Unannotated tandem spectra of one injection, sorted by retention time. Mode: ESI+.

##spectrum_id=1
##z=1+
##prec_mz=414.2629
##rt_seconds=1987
200.0622 (rel. 26), 215.9186 (rel. 252), 217.0871 (rel. 41), 255.2082 (rel. 53), 297.3040 (rel. 26), 355.2836 (rel. 27),
358.2481 (rel. 27), 395.3000 (rel. 329), 396.2628 (rel. 999), 397.3134 (rel. 478)

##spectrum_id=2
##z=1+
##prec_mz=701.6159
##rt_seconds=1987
665.6619 (rel. 781), 682.9957 (rel. 136), 683.6912 (rel. 999), 684.4363 (rel. 32), 701.6179 (rel. 24)

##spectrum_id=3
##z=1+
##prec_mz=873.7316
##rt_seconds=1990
439.4120 (rel. 138), 441.4356 (rel. 200), 457.3372 (rel. 112), 589.4709 (rel. 126), 591.4561 (rel. 542), 607.5136 (rel. 428),
805.4422 (rel. 199), 837.6496 (rel. 83), 855.7636 (rel. 999), 857.0578 (rel. 430)

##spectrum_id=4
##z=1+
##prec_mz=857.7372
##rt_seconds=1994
151.0751 (rel. 130), 165.0907 (rel. 999), 175.0751 (rel. 238), 177.0908 (rel. 158), 179.1064 (rel. 430), 189.0908 (rel. 90),
205.1221 (rel. 75), 441.3721 (rel. 543), 443.3873 (rel. 167), 591.4398 (rel. 119)

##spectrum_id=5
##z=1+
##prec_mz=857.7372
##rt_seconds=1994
179.1036 (rel. 24), 189.0648 (rel. 25), 415.3897 (rel. 31), 417.3962 (rel. 35), 429.3964 (rel. 35), 441.4212 (rel. 999),
443.4023 (rel. 211), 591.4512 (rel. 841), 593.4908 (rel. 117), 839.7736 (rel. 125)

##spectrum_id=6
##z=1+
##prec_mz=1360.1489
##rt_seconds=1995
855.7106 (rel. 398), 856.7734 (rel. 654), 857.7912 (rel. 626), 858.8069 (rel. 999), 873.6906 (rel. 242), 874.7832 (rel. 510),
1302.5746 (rel. 340), 1303.2272 (rel. 569), 1343.0706 (rel. 456), 1344.0497 (rel. 111)

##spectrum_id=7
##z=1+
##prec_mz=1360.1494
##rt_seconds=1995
441.3524 (rel. 69), 591.3920 (rel. 117), 855.6865 (rel. 624), 857.7706 (rel. 999), 873.7062 (rel. 358), 931.9651 (rel. 67),
1301.3340 (rel. 110), 1302.1416 (rel. 399), 1341.4471 (rel. 75), 1342.2161 (rel. 250)

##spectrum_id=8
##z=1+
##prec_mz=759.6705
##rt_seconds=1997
665.6157 (rel. 297), 683.6209 (rel. 425), 701.6169 (rel. 999), 702.2553 (rel. 34)

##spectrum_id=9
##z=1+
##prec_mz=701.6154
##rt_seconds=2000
665.6369 (rel. 764), 682.8862 (rel. 132), 683.6314 (rel. 999), 684.3738 (rel. 43)

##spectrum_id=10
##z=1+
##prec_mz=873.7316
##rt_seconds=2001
441.4582 (rel. 49), 589.5038 (rel. 54), 591.6541 (rel. 78), 607.5209 (rel. 106), 719.4124 (rel. 51), 787.4763 (rel. 48),
805.4438 (rel. 195), 837.6242 (rel. 50), 855.7112 (rel. 999), 856.8018 (rel. 202)

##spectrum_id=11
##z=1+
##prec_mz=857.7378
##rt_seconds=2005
151.0751 (rel. 131), 165.0907 (rel. 999), 175.0751 (rel. 282), 177.0907 (rel. 143), 179.1064 (rel. 425), 189.0905 (rel. 100),
205.1221 (rel. 72), 441.3719 (rel. 430), 443.3872 (rel. 131), 591.4395 (rel. 121)

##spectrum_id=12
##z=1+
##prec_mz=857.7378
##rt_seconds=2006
415.5089 (rel. 34), 441.4123 (rel. 999), 443.4365 (rel. 183), 577.5366 (rel. 31), 591.4376 (rel. 785), 593.5469 (rel. 115),
633.5324 (rel. 39), 821.6737 (rel. 35), 839.7838 (rel. 250), 840.8621 (rel. 38)

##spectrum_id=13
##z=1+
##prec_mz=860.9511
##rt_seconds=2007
282.3149 (rel. 31), 296.3307 (rel. 79), 300.3255 (rel. 320), 301.3288 (rel. 38), 328.3570 (rel. 26), 352.3934 (rel. 37),
356.3882 (rel. 169), 357.3912 (rel. 24), 842.9408 (rel. 46), 860.9498 (rel. 999)

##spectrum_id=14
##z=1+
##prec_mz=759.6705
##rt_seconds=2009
665.6089 (rel. 306), 683.6220 (rel. 430), 701.6302 (rel. 999), 702.3902 (rel. 25)

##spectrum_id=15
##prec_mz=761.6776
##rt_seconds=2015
666.7450 (rel. 72), 667.6880 (rel. 327), 684.8459 (rel. 111), 685.7108 (rel. 391), 701.7341 (rel. 24), 702.8164 (rel. 318),
703.6880 (rel. 999), 704.4336 (rel. 36), 743.6156 (rel. 119), 744.6255 (rel. 27)

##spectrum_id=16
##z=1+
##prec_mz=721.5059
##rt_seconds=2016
291.2096 (rel. 30), 335.2792 (rel. 27), 579.4432 (rel. 27), 582.4125 (rel. 29), 654.4974 (rel. 70), 663.8209 (rel. 65),
664.7800 (rel. 38), 703.8874 (rel. 76), 704.9312 (rel. 298), 705.6254 (rel. 999)

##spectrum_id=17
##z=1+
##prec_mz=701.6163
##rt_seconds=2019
665.6649 (rel. 777), 682.9998 (rel. 135), 683.6554 (rel. 999), 684.3790 (rel. 47)

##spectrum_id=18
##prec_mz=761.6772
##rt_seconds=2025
666.7176 (rel. 98), 667.6995 (rel. 318), 684.6656 (rel. 109), 685.6674 (rel. 483), 702.8060 (rel. 317), 703.6964 (rel. 999),
705.4431 (rel. 22), 742.8481 (rel. 26), 743.5865 (rel. 122), 744.4731 (rel. 28)

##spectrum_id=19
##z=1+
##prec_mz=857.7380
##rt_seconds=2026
151.0750 (rel. 140), 165.0906 (rel. 999), 175.0749 (rel. 259), 177.0906 (rel. 135), 179.1062 (rel. 409), 189.0907 (rel. 101),
191.1062 (rel. 71), 441.3716 (rel. 536), 443.3869 (rel. 165), 591.4397 (rel. 139)

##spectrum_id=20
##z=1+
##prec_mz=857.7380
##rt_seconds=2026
429.5242 (rel. 38), 441.3722 (rel. 999), 443.4078 (rel. 205), 579.4431 (rel. 58), 590.6218 (rel. 53), 591.5080 (rel. 825),
593.4948 (rel. 116), 839.1107 (rel. 35), 839.7841 (rel. 236), 840.6045 (rel. 60)

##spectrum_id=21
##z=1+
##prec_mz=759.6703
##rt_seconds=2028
102.0404 (rel. 37), 222.8153 (rel. 34), 383.7954 (rel. 36), 384.3250 (rel. 999), 401.3516 (rel. 813), 494.6874 (rel. 36),
665.5964 (rel. 213), 692.1623 (rel. 36), 717.9578 (rel. 36), 738.9702 (rel. 36)

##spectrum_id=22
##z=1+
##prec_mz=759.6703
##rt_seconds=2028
665.6445 (rel. 309), 683.6951 (rel. 450), 701.6274 (rel. 999), 702.3815 (rel. 38)

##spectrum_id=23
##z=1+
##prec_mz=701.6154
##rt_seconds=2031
665.6190 (rel. 780), 682.9921 (rel. 166), 683.6536 (rel. 999), 684.3683 (rel. 44)

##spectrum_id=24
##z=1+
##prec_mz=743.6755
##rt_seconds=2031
221.0475 (rel. 279), 237.0416 (rel. 176), 313.1046 (rel. 138), 383.1813 (rel. 187), 384.3257 (rel. 562), 386.3408 (rel. 601),
401.3521 (rel. 195), 403.3679 (rel. 189), 605.2338 (rel. 999), 674.3046 (rel. 695)

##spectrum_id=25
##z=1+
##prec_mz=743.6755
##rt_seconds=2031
667.6573 (rel. 728), 674.3520 (rel. 152), 675.3752 (rel. 56), 685.6359 (rel. 999), 686.4299 (rel. 25), 724.7696 (rel. 34),
725.6412 (rel. 138), 726.5315 (rel. 41)

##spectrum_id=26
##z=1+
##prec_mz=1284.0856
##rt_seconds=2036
165.0907 (rel. 167), 325.1429 (rel. 69), 453.3722 (rel. 68), 469.3669 (rel. 122), 589.4241 (rel. 157), 815.7272 (rel. 67),
854.7120 (rel. 63), 855.7211 (rel. 487), 1266.0745 (rel. 61), 1284.0837 (rel. 999)

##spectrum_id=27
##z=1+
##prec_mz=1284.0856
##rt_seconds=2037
325.0896 (rel. 55), 453.3813 (rel. 49), 589.4404 (rel. 133), 815.8218 (rel. 161), 854.7849 (rel. 88), 855.7864 (rel. 999),
867.8174 (rel. 114), 985.8420 (rel. 53), 999.8524 (rel. 157), 1266.1312 (rel. 411)

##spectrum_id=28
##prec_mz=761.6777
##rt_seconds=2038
666.8120 (rel. 82), 667.6987 (rel. 299), 684.7573 (rel. 107), 685.6736 (rel. 441), 692.3536 (rel. 29), 702.8550 (rel. 314),
703.6702 (rel. 999), 704.3618 (rel. 54), 743.6058 (rel. 105), 744.6074 (rel. 36)

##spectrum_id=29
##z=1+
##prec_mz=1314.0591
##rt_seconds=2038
165.0908 (rel. 107), 483.3460 (rel. 39), 601.3883 (rel. 42), 602.3909 (rel. 38), 1017.7476 (rel. 51), 1029.7521 (rel. 63),
1030.7548 (rel. 168), 1279.0396 (rel. 92), 1296.0625 (rel. 66), 1297.0507 (rel. 999)

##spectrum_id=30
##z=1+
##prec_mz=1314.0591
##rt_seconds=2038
747.7311 (rel. 42), 748.7250 (rel. 39), 858.8576 (rel. 32), 1029.8727 (rel. 35), 1030.8507 (rel. 66), 1278.1460 (rel. 29),
1279.1788 (rel. 156), 1296.2839 (rel. 224), 1297.1409 (rel. 999), 1297.9442 (rel. 38)

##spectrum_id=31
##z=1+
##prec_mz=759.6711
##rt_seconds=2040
665.6539 (rel. 306), 683.6702 (rel. 426), 701.6741 (rel. 999), 702.4340 (rel. 34)

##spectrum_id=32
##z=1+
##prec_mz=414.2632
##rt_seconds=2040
109.1236 (rel. 43), 200.1166 (rel. 28), 215.9947 (rel. 223), 217.0238 (rel. 45), 241.2040 (rel. 28), 255.2382 (rel. 26),
355.2526 (rel. 35), 395.3642 (rel. 336), 396.2619 (rel. 999), 397.2399 (rel. 462)

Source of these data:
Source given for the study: soil microbial community
Acquired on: LTQ Orbitrap Velos Pro
Preparation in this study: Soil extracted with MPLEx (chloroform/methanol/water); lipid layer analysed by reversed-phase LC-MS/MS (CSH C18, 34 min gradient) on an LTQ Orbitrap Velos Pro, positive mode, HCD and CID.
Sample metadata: material: arid grassland soil; treatment: rewetting with water to 19% gravimetric water; method: LC-MS/MS positive mode, reversed-phase lipidomics; time: 30 min after wet-up
Study: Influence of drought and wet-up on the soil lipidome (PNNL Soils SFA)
